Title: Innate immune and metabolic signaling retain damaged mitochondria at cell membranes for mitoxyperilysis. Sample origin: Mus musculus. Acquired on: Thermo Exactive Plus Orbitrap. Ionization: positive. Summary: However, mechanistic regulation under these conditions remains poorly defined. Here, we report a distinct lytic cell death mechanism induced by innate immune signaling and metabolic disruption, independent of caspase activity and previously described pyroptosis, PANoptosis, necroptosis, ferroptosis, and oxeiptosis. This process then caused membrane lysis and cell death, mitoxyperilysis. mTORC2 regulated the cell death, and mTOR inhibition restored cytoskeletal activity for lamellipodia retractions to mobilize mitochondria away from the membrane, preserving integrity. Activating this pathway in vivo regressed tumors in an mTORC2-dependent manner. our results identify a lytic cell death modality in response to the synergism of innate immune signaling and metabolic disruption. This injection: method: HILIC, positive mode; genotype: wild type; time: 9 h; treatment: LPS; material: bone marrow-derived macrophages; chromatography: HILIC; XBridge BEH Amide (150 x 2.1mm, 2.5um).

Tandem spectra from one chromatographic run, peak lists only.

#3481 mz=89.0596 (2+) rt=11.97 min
mz = 54.0842,55.0545,56.0398,58.0290,72.0443,72.0808,72.1972,72.4267,73.1816,73.6452,78.0020,80.1205,87.0039,89.0597,91.6220,95.5044,104.7319,109.7097
norm. int. = 3,5,2,6,8,32,3,3,3,2,3,3,4,100,4,3,3,3

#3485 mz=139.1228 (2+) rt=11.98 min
mz = 55.0545,56.0497,68.0495,68.9972,69.0700,70.0652,79.0542,80.9479,81.0699,82.0651,83.0728,84.0808,93.0700,94.0652,96.0808,97.0761,98.0965,110.0839,111.0077,111.0917,112.0390,122.0964,124.0996,139.1230
norm. int. = 1,1,1,5,1,4,1,6,2,2,1,2,1,4,17,17,14,2,3,14,1,11,2,100

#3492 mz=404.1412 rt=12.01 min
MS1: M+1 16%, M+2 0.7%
mz = 129.0183,136.0619,268.1038
norm. int. = 2,100,7

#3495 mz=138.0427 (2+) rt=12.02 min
mz = 95.0433,111.0382,120.0387,138.0430
norm. int. = 3,4,5,100

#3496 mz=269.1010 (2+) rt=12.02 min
mz = 57.0338,136.0618,137.0591,137.0651
norm. int. = 2,100,29,91

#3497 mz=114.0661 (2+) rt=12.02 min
mz = 70.0652,71.0322,72.0444,72.0808,86.0713,97.0114,104.0818,114.0662
norm. int. = 1,1,1,1,11,1,1,100

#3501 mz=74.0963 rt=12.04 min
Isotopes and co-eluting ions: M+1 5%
mz = 74.0964
norm. int. = 100

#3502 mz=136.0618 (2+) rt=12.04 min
mz = 119.0353,136.0618
norm. int. = 1,100

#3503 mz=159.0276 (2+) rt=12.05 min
mz = 54.0001,58.5863,60.1300,61.3058,65.6722,70.0650,72.0445,72.0808,86.0838,87.0263,88.5354,93.3423,98.0964,103.5496,114.0550,115.1230,116.1068,124.6743,131.1177,141.0654,142.1225,159.0277,175.1058
norm. int. = 1,1,1,1,1,3,9,18,13,1,1,1,11,2,6,23,5,1,4,1,2,100,1

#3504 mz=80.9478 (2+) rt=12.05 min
mz = 51.7800,53.0389,54.0342,62.2085,79.0542,80.9479,82.8299,89.1346
norm. int. = 1,2,3,1,16,100,1,1

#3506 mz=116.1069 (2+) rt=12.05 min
mz = 72.0808,116.1070
norm. int. = 100,4

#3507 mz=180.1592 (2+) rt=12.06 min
mz = 72.0808,96.0808,120.0808,137.1074,163.1232
norm. int. = 3,2,5,100,3

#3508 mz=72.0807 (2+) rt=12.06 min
mz = 55.0546,57.0577,72.0808
norm. int. = 4,1,100

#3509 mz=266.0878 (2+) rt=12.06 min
mz = 103.0390,136.0619,148.0618,192.0516,248.0776,266.0881
norm. int. = 2,100,4,5,3,22

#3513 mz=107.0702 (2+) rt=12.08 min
mz = 61.1718,63.0443,89.0597,95.2339,107.0701,109.1279,119.2715
norm. int. = 2,10,100,2,3,2,3

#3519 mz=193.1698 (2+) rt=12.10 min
mz = 70.0652,72.0808,108.0808,122.0965,136.1122,148.1121,150.1278,152.1434,193.1701
norm. int. = 4,3,5,10,3,11,100,95,29

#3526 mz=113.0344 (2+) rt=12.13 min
mz = 58.0655,70.0288,70.0652,95.0240,95.0604,96.0080,96.0808,113.0346
norm. int. = 1,30,8,2,1,18,7,100

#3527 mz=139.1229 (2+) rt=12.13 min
mz = 55.0546,56.0498,58.0654,68.0497,68.9972,69.0700,70.0652,79.0543,80.9479,81.0700,82.0652,84.0808,93.0700,94.0652,95.0854,96.0808,97.0761,98.0965,110.0839,111.0077,111.0918,122.0965,124.0996,139.1231
norm. int. = 1,1,1,1,4,1,5,1,6,2,2,2,1,4,1,16,16,13,2,4,14,11,3,100

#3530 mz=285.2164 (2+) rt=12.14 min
mz = 58.0654,59.0607,81.0699,82.0651,83.0855,84.0808,95.0857,98.0964,110.0965,112.1121,136.0619,137.0590,137.0652,140.1434,168.1384,169.1336,225.1961,267.0920,285.2179
norm. int. = 99,2,3,7,3,3,2,9,13,5,16,4,15,100,11,4,2,6,7

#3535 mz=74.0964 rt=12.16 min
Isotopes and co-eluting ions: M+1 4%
mz = 74.0601,74.0965
norm. int. = 1,100

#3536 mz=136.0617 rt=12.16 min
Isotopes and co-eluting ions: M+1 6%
mz = 119.0352,136.0619
norm. int. = 2,100

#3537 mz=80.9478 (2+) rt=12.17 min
mz = 52.2769,54.0342,54.2034,57.3607,69.5432,78.0862,79.0543,80.9479,85.0355
norm. int. = 1,8,1,1,1,1,12,100,1

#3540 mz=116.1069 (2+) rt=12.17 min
mz = 72.0808,74.0964,116.1070
norm. int. = 100,3,5

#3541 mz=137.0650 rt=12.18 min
mz = 94.0400,110.0349,119.0353,137.0651
norm. int. = 7,11,10,100

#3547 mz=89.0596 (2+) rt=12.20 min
mz = 51.4046,54.2156,55.0546,56.1999,72.0444,72.0808,72.4713,75.3348,77.9986,81.9131,89.0597,91.6216,91.6241,91.7120,97.3889,97.9377,102.2477,103.4901
norm. int. = 2,2,3,3,7,6,3,3,3,2,100,6,3,2,2,2,2,2

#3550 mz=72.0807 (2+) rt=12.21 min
mz = 55.0546,57.0576,72.0808
norm. int. = 4,1,100

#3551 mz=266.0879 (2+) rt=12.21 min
mz = 103.0390,136.0619,148.0618,192.0516,248.0776,266.0881
norm. int. = 2,100,3,4,3,23

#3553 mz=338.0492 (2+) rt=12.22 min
mz = 51.1197,59.6884,62.7318,64.0507,71.0371,72.0808,74.9302,76.0453,93.1570,96.9952,114.0373,154.0864,155.0896,160.0425,182.0814,183.0849,191.0380,229.7692,298.4784
norm. int. = 13,12,16,15,61,17,13,14,14,19,18,31,20,23,74,100,17,21,16

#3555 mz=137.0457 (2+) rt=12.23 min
mz = 94.0399,110.0349,119.0353,120.0808,137.0459
norm. int. = 1,1,1,1,100

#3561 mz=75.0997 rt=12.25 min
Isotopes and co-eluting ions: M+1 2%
mz = 74.9309,75.0634,75.0998
norm. int. = 1,1,100

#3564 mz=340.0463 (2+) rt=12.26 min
mz = 59.0606,71.0371,73.0340,83.7278,97.7337,103.4185,104.7293,108.6672,110.7138,112.0506,113.0474,113.0539,114.0662,115.0636,115.0696,116.2754,118.8675,125.4393,129.2550,150.3026,159.2098,163.9375,172.6255,190.0617,191.0650,208.0710,224.5641,269.2000
norm. int. = 15,6,5,4,4,4,4,4,4,100,7,44,50,4,22,4,4,4,4,4,4,4,4,6,16,5,4,4

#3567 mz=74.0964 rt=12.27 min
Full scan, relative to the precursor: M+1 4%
mz = 74.0601,74.0964
norm. int. = 1,100

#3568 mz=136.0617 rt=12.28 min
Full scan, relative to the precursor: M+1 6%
mz = 119.0352,136.0619
norm. int. = 2,100

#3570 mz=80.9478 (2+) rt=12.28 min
mz = 50.0255,53.0389,54.0342,65.0387,67.5528,69.5771,70.5976,76.7066,79.0542,80.9479,92.4151,93.7794,98.0462
norm. int. = 1,2,10,1,1,1,1,1,18,100,1,1,1

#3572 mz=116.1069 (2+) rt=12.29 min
mz = 72.0808,74.0964,116.1070
norm. int. = 100,7,4

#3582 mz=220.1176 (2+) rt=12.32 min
mz = 57.0702,59.0494,69.0700,72.0444,73.0285,85.0648,87.0805,90.0550,95.0492,98.0237,100.0393,103.0753,113.0597,116.0342,124.0757,142.0863,160.0969,166.0862,174.1125,184.0969,202.1074,220.1178
norm. int. = 3,3,4,10,2,10,3,100,4,12,3,11,2,16,12,8,3,3,2,18,24,11

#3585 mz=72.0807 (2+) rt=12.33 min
mz = 55.0546,57.0576,72.0808
norm. int. = 4,1,100

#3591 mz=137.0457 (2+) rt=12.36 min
mz = 94.0400,96.0808,110.0349,119.0353,120.0808,137.0459
norm. int. = 1,1,1,1,1,100

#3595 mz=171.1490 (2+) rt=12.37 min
mz = 55.0546,58.0654,59.0607,68.0496,69.0529,70.0652,71.0686,72.0444,72.0808,83.0855,86.0964,89.0709,100.1120,111.0917,112.0892,112.0950,114.1279,126.1278,153.0740,153.1023,171.1492
norm. int. = 4,4,3,2,2,4,3,54,18,16,2,80,3,15,4,29,6,9,6,4,100

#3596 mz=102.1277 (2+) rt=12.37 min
mz = 53.0026,57.0702,58.0654,58.0735,60.0447,60.0810,72.0808,74.0601,74.0964,102.1278
norm. int. = 1,10,4,1,1,6,2,1,9,100

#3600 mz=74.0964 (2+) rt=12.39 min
mz = 74.0600,74.0964
norm. int. = 1,100

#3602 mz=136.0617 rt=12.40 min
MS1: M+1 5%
mz = 119.0352,136.0619
norm. int. = 1,100

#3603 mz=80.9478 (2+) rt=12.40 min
mz = 51.0305,51.1342,53.0388,53.5417,54.0341,54.4252,59.9284,60.4070,63.0982,63.8308,67.9732,69.2754,74.3863,74.6464,79.0542,80.9479,87.7037,89.1892,89.4353,97.3607
norm. int. = 1,1,1,1,7,1,1,1,1,1,1,1,1,1,14,100,1,1,1,1

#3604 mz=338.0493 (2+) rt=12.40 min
mz = 50.9054,52.1411,55.7981,56.9879,58.1352,59.0356,65.3803,71.0371,83.1145,91.6228,98.0508,98.2930,123.5907,146.1179,154.0863,155.0899,164.1436,171.8343,182.0818,182.4596,183.0848,189.4586,222.4793,231.8348,234.6267,260.9510,278.2536
norm. int. = 16,16,16,15,21,19,17,96,18,30,18,20,18,22,94,100,23,20,20,21,92,20,23,18,22,21,21

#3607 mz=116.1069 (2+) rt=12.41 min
mz = 72.0808,74.0964,74.9309,116.1070
norm. int. = 100,3,2,4

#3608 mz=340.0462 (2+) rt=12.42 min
mz = 53.9978,57.0702,59.0606,59.4807,64.6613,69.0699,71.0371,72.6136,73.0340,74.0415,83.0855,102.1941,112.0505,113.0539,114.0663,168.2425,168.8381,173.8876,187.9441,190.0621,199.5314,221.4769,226.6376,259.6367,272.3929,278.0903,285.3347,328.3300
norm. int. = 11,17,12,12,12,14,51,14,21,13,20,14,100,30,72,12,12,13,13,12,14,13,15,13,13,14,14,16

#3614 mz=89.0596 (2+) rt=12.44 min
mz = 57.2434,57.6956,67.0043,69.0863,69.5217,69.5660,70.7500,72.0445,72.0808,72.8582,78.7980,89.0597,91.1479,91.6532,109.6737
norm. int. = 2,2,2,3,2,2,2,5,6,2,2,100,3,3,2

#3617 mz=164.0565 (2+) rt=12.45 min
mz = 55.0545,57.0702,58.0735,72.9371,89.0598,90.0632,90.9477,113.9637,119.0352,121.0510,131.9744,137.0458,147.0302,164.0567
norm. int. = 1,2,2,1,2,2,1,5,1,3,1,3,2,100

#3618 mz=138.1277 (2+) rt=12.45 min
mz = 56.0498,67.0543,69.0700,70.0652,82.0651,96.0444,96.0807,107.0856,108.0807,109.1012,110.0963,138.1278
norm. int. = 4,1,1,3,2,1,2,3,1,4,1,100

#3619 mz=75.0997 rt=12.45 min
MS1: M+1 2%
mz = 74.9310,75.0998
norm. int. = 1,100

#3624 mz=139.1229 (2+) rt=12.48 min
mz = 56.0497,68.0497,68.9972,69.0699,70.0652,79.0543,80.9479,81.0699,82.0652,84.0808,93.0447,94.0652,95.0604,96.0808,97.0761,98.0965,109.0762,110.0839,111.0077,111.0917,121.0397,122.0965,124.0996,139.1231
norm. int. = 1,1,5,1,4,1,5,2,1,2,1,3,2,13,15,11,1,1,4,13,9,7,2,100
